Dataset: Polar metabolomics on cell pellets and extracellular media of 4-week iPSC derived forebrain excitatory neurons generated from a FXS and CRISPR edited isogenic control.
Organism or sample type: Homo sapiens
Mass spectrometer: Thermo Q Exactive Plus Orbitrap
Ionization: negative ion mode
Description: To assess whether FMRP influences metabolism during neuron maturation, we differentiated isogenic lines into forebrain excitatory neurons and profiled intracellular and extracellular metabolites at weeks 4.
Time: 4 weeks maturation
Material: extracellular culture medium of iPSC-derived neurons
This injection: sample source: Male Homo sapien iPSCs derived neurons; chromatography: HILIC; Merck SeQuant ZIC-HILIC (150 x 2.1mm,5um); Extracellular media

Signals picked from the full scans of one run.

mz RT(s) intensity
136.051 15 1.4e6
106.040 17 2.0e7
134.894 17 8.9e6
107.035 17 7.9e6
116.927 17 5.3e6
121.051 17 1.4e6
117.928 17 5.7e5
106.040 33 1.7e7
91.029 33 2.6e6
136.051 33 1.2e6
98.023 33 6.3e5
80.964 33 5.9e5
134.046 33 4.1e5
89.023 38 8.2e5
166.054 40 1.1e6
130.086 41 1.6e6
83.024 44 4.3e6
91.029 44 2.3e6
107.024 59 6.3e5
106.040 73 1.2e7
89.023 73 7.8e5
80.964 73 5.2e5
91.029 75 2.2e6
83.024 81 4.3e6
106.040 86 1.1e7
91.029 91 1.6e6
107.035 95 6.5e6
91.029 95 2.1e6
130.040 97 1.3e6
83.024 99 3.4e6
91.029 105 1.5e6
166.053 107 1.1e6
265.148 114 1.5e6
239.060 116 6.2e5
106.040 117 1.6e7
91.029 117 2.4e6
121.051 117 1.3e6
122.035 117 9.1e5
165.040 117 8.8e5
447.135 118 7.1e5
223.028 118 4.2e5
374.245 121 4.1e5
83.024 127 4.9e6
471.137 127 1.4e6
89.023 127 9.0e5
552.113 127 8.2e5
468.174 127 7.4e5
78.958 127 6.6e5
420.069 127 6.6e5
171.138 127 5.2e5
106.040 128 1.3e7
937.267 128 1.3e7
134.046 128 3.1e6
91.029 128 2.1e6
117.033 128 8.4e5
174.980 128 8.3e5
87.044 128 5.7e5
104.143 128 5.6e5
468.129 129 3.5e8
233.561 129 7.0e5
157.122 131 1.4e6
143.107 137 1.3e7
130.086 138 1.5e6
80.964 138 4.4e5
234.113 139 5.9e5
92.024 140 7.7e5
89.023 140 7.1e5
307.134 144 1.4e6
106.040 147 8.2e6
797.184 147 5.0e5
185.027 147 4.1e5
398.088 147 2.3e7
94.979 149 1.6e6
89.023 150 7.5e5
213.963 150 5.8e5
129.055 153 7.4e7
116.906 154 1.2e6
118.903 154 1.2e6
115.075 154 1.0e6
120.900 154 4.4e5
135.044 157 1.2e6
106.040 159 1.1e7
94.979 159 1.8e6
166.053 159 1.1e6
486.140 160 5.8e5
83.024 167 3.2e6
91.029 167 1.8e6
92.024 167 8.9e5
122.035 167 7.0e5
204.089 170 1.1e6
115.039 175 5.9e6
92.024 175 7.7e5
398.087 176 3.8e7
797.183 177 2.0e6
420.070 177 6.8e5
194.104 179 6.8e5
222.099 180 1.1e6
136.051 186 5.6e5
353.049 190 8.9e6
94.979 192 1.8e6
